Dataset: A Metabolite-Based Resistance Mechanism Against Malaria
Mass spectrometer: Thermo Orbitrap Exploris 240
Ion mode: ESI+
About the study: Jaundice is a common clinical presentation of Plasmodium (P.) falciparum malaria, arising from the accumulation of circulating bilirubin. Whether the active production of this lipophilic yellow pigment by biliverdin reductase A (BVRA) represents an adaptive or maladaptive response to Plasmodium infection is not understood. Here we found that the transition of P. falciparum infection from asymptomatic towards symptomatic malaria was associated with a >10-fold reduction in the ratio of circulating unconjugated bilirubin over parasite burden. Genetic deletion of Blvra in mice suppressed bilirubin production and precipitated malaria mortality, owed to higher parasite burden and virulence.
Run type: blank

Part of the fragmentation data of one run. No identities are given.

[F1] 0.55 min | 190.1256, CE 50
strong (>30%): 190.1262 61.7080 47.4594

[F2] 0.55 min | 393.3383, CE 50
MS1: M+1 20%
strong (>30%): 322.2518 251.1674
medium (5-30%): 293.7168 250.1614

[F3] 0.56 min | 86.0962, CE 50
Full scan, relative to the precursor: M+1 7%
strong (>30%): 86.0964 78.7105

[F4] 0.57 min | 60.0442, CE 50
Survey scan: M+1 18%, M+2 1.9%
strong (>30%): 60.0443 43.0178
weak (<5%): 42.0337

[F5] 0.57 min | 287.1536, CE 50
strong (>30%): 180.0797 177.0673 97.0050
medium (5-30%): 216.1143 181.0892 81.0700

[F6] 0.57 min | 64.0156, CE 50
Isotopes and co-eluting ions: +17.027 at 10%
strong (>30%): 62.0175 61.6117 60.3875 57.2929 51.3798 50.2765 49.6339 47.0866 46.6592 46.4297 45.5418 43.2887 42.2875 40.7089

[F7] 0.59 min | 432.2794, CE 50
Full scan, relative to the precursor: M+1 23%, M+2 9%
strong (>30%): 89.0599 88.8108 77.5509 65.9999 65.7335

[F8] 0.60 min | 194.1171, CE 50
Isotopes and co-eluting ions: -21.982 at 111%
strong (>30%): 194.1165 135.0435 58.0652
medium (5-30%): 107.0495 51.9668

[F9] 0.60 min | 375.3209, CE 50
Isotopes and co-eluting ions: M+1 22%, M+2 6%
strong (>30%): 310.9520 298.7591 94.7290 87.1226 56.7781

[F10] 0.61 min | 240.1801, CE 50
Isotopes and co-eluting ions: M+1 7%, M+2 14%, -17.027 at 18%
strong (>30%): 170.6422 86.4407

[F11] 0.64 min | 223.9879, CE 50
strong (>30%): 111.8860 97.7800 91.0900 69.9672

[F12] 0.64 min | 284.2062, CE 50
strong (>30%): 205.4557 150.6455 128.4852 92.6494 83.4040 59.8547 53.9975

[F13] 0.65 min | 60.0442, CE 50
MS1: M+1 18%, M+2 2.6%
strong (>30%): 60.0443 43.0178
weak (<5%): 42.0337

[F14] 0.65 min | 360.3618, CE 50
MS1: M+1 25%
strong (>30%): 360.3579 258.9211 91.0543 58.0652
medium (5-30%): 95.0008 60.8968

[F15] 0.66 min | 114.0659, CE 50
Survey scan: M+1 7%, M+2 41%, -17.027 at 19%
strong (>30%): 114.0660 44.0494

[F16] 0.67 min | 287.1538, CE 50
strong (>30%): 180.0808 177.0670 97.0050
medium (5-30%): 99.0801 78.8990

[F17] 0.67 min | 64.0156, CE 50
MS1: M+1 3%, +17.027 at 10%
strong (>30%): 45.3096

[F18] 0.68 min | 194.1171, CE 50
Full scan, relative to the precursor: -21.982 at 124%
strong (>30%): 194.1183 135.0435 58.0651
medium (5-30%): 107.0490 87.9940

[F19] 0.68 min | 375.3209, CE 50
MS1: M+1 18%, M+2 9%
strong (>30%): 307.5858 279.9820 211.3933 163.1659 120.0398 90.2838 73.1658 51.2957

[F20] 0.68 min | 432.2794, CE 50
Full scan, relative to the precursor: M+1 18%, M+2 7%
strong (>30%): 281.4731 281.3929 92.9638 87.2496 54.6555

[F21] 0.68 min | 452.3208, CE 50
strong (>30%): 157.0694 89.0600 60.6451 52.6544

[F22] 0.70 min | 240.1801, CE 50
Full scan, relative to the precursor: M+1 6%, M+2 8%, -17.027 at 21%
strong (>30%): 168.0396 154.0864 85.1199 65.9777

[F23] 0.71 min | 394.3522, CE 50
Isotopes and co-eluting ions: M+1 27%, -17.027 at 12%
strong (>30%): 323.2545 281.3389 247.7675 134.0974 85.9105

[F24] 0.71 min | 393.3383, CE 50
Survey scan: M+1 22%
strong (>30%): 322.2518
medium (5-30%): 187.3928 185.9171 111.6721 94.0512 58.3947

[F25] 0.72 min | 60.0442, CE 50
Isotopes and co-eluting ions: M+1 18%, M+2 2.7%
strong (>30%): 60.0443 43.0178
weak (<5%): 42.0338

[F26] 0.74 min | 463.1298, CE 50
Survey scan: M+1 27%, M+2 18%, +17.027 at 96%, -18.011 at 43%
strong (>30%): 379.2946 146.0530 143.0313 57.0703

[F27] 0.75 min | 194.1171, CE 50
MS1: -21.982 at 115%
strong (>30%): 194.1177 135.0442 107.0493
medium (5-30%): 74.0898 58.0651

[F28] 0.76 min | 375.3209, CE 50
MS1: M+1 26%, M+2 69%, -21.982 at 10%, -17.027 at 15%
strong (>30%): 203.7980 123.6045 113.5527 111.2977 75.5098 59.4294 57.7933

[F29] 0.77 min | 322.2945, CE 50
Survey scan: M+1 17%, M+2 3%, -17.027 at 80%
strong (>30%): 241.7068 219.5877 197.6108 183.8010 68.3135 52.9266

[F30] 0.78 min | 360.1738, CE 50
strong (>30%): 360.1747 91.0537
medium (5-30%): 347.9197 268.2995 126.0701

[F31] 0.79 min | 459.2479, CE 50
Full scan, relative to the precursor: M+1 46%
strong (>30%): 373.9228 119.0857
medium (5-30%): 295.4142 114.2812 71.8954 54.5403 51.1435

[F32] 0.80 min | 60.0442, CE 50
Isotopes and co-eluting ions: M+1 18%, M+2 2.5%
strong (>30%): 60.0443 43.0178
weak (<5%): 42.0338

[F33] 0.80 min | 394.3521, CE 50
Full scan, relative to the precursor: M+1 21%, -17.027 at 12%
strong (>30%): 394.3491 296.8665 274.0763 135.9567 134.0964 89.0598 58.0021

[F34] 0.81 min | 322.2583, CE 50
strong (>30%): 130.3549 94.6816 57.0700 55.5894

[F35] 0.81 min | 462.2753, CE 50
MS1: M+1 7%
strong (>30%): 159.1186 135.0806 120.0891 119.0854 63.9817

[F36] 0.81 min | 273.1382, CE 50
strong (>30%): 273.1414 181.0896 180.0808 167.0729 156.1099
medium (5-30%): 52.9157

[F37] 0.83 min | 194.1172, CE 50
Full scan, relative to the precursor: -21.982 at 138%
strong (>30%): 194.1177 135.0436 58.0649
medium (5-30%): 129.1744 107.0490

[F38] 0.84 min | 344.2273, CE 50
strong (>30%): 60.1265

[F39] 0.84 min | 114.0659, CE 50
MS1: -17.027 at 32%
strong (>30%): 114.0665 44.0494
medium (5-30%): 78.0649 68.0496

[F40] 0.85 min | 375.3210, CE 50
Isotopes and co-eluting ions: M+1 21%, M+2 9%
strong (>30%): 225.4366 177.9541 143.3230 90.5210 68.3347 66.0870

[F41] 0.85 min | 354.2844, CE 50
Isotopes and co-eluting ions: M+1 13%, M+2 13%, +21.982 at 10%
strong (>30%): 280.5555 258.5992 218.7365 169.5085 156.6765 59.0491

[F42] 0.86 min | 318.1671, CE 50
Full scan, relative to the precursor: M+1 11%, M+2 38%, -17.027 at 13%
strong (>30%): 124.6150 104.6517 62.9995

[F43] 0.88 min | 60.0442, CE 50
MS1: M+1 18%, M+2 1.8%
strong (>30%): 60.0443 43.0178
weak (<5%): 42.0337

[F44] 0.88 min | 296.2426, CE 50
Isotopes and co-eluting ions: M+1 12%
strong (>30%): 220.2207 87.0438 83.8801 59.0493

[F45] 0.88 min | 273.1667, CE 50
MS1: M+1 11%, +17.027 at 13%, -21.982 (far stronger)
strong (>30%): 273.1694 180.0813 167.0735

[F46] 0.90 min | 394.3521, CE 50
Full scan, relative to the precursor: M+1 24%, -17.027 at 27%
strong (>30%): 394.3467 374.6524 323.2585 142.0727 134.0968

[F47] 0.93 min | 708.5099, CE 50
strong (>30%): 565.7617 191.3421 120.7390

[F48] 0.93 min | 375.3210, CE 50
strong (>30%): 93.4907 63.3937 53.7380

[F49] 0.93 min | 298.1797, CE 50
strong (>30%): 298.1782 196.1135 87.0439

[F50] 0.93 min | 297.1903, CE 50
strong (>30%): 280.1709 196.1124 195.1037 183.1045 145.9287 89.0598 59.0603 59.0492

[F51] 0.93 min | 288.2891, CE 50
strong (>30%): 288.2871 124.0858 106.0858 74.8776 60.9906

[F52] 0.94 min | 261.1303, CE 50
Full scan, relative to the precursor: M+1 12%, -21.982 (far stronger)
strong (>30%): 261.1322
medium (5-30%): 171.7933 128.8295 61.0638

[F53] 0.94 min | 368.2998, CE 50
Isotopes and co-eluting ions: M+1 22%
strong (>30%): 234.6189 226.7820 210.9631 191.3677 153.5933 82.1611 56.0346 54.1220

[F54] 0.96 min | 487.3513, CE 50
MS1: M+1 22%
strong (>30%): 481.7740 270.3357 235.1706 221.9207

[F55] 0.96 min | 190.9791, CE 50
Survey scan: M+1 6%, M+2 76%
strong (>30%): 133.9971 105.9631 50.9212 44.7664

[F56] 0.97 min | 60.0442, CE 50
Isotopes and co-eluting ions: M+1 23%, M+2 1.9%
strong (>30%): 60.0444 43.0178
weak (<5%): 42.0338

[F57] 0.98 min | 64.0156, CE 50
strong (>30%): 61.2447 59.5619 57.2167 55.0989 53.3754 50.0867 47.5247 47.3291 46.0418 45.6343 45.1732 43.7156 43.5748 40.1647

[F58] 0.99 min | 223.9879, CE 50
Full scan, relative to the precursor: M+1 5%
strong (>30%): 211.5406 155.9752 130.2590 129.4911 64.9416 50.4317

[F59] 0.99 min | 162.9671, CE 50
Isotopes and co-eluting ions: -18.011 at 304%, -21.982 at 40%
strong (>30%): 130.0644 114.0382 85.1340 63.1971 48.2510 44.6490 44.2622 43.3477 41.1283

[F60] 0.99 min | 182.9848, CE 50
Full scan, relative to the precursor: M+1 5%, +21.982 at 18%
strong (>30%): 113.9641 87.8554 72.6721 67.4014 46.7851

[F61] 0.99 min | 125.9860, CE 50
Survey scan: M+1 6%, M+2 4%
strong (>30%): 89.9370 89.3947 76.3048

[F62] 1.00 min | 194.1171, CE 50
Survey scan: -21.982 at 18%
strong (>30%): 194.1173 135.0439 107.0490
medium (5-30%): 58.0652

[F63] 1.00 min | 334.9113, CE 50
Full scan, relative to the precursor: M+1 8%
strong (>30%): 231.8610 220.5202 210.3573 200.0126 183.7494 182.8962 83.3155 63.3314 55.5434

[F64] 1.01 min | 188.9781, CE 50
strong (>30%): 185.8433 184.8326 155.3690 63.0329 61.8779

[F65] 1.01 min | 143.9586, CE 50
strong (>30%): 86.0961 54.1757 44.7214 43.8880

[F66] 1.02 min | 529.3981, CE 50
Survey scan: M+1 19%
strong (>30%): 392.4462 373.3265 188.9322 184.0730 153.1892 104.1073 94.9503 86.0963

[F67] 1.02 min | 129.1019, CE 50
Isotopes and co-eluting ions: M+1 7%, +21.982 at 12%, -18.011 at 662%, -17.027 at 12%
strong (>30%): 129.1025
medium (5-30%): 117.9060 112.9452 112.1003 111.1417 45.0449

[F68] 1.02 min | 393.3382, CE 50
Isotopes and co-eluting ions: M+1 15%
strong (>30%): 322.2524
medium (5-30%): 251.1680 137.2173 136.2878 98.9780

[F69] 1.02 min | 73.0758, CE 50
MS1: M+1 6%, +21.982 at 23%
strong (>30%): 73.0762 56.0495

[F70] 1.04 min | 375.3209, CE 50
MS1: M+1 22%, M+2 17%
strong (>30%): 325.6445 279.8924 214.8855 137.7070 60.6076 53.1688

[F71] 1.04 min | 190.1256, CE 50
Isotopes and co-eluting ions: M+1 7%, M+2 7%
strong (>30%): 167.1551 108.8447 73.6631 63.7660 50.0434

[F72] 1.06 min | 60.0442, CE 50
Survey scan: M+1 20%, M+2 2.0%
strong (>30%): 60.0443 43.0178
weak (<5%): 42.0338

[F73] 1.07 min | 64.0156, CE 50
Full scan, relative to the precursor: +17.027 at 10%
strong (>30%): 55.4220 51.9794 51.2670 48.2917

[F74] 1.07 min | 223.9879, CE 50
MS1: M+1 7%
strong (>30%): 153.3062 134.7902 100.2900 95.1255 50.4453

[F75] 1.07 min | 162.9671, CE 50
strong (>30%): 117.7128 114.3262 76.8045 74.5545 55.2476 43.7246 42.8103

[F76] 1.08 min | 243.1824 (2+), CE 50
strong (>30%): 186.5542 131.4965 108.1338 105.4034 102.0912 75.5212 60.4030

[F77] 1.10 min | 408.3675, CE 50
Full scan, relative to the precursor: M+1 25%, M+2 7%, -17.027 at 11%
strong (>30%): 236.9435 147.5902 92.2595 50.8068

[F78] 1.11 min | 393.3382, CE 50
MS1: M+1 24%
strong (>30%): 322.2518
medium (5-30%): 251.1672 138.5908 115.5701 62.7295 51.7319

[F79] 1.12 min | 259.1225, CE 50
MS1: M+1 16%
strong (>30%): 167.0724 90.3021 89.2926 83.5444 53.3433

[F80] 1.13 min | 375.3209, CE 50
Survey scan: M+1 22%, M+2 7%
strong (>30%): 236.0777 177.3003 136.8793 132.5293 115.0537

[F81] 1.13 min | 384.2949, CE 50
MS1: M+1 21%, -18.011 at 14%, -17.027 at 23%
strong (>30%): 375.6029 319.7992 201.2417 167.3962 63.8498 59.0492

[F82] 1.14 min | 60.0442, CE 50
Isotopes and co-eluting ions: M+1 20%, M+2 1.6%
strong (>30%): 60.0443 43.0178
weak (<5%): 42.0338

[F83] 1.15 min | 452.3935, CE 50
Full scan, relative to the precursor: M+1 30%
strong (>30%): 425.8130 195.3786 91.1474 89.0593 85.9300 55.7817 52.8646

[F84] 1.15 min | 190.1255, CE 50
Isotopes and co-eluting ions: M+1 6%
strong (>30%): 136.2383 103.0797 75.2547

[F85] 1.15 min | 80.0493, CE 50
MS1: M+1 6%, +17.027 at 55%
strong (>30%): 80.0495
weak (<5%): 76.9174

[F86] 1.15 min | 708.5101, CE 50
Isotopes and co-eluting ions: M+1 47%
strong (>30%): 607.3885 551.3280 495.2652 439.2036 383.1390 327.0782
medium (5-30%): 251.0468 199.7990 93.0366

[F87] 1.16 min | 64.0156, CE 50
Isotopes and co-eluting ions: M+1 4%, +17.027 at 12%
strong (>30%): 56.2569 46.0266 43.3805

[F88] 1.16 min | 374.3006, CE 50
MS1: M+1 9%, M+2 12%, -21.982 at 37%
strong (>30%): 262.5702 228.4290 119.5838 100.1539 95.9639 80.8644

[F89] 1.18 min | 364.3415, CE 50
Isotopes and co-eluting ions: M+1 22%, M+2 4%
strong (>30%): 220.1206 122.4568 71.1760 61.1716 60.8598

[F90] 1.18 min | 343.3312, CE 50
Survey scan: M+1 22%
strong (>30%): 163.1405 92.1958

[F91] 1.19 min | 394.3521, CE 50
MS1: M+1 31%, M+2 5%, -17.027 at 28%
strong (>30%): 323.2559 111.1455 66.9387
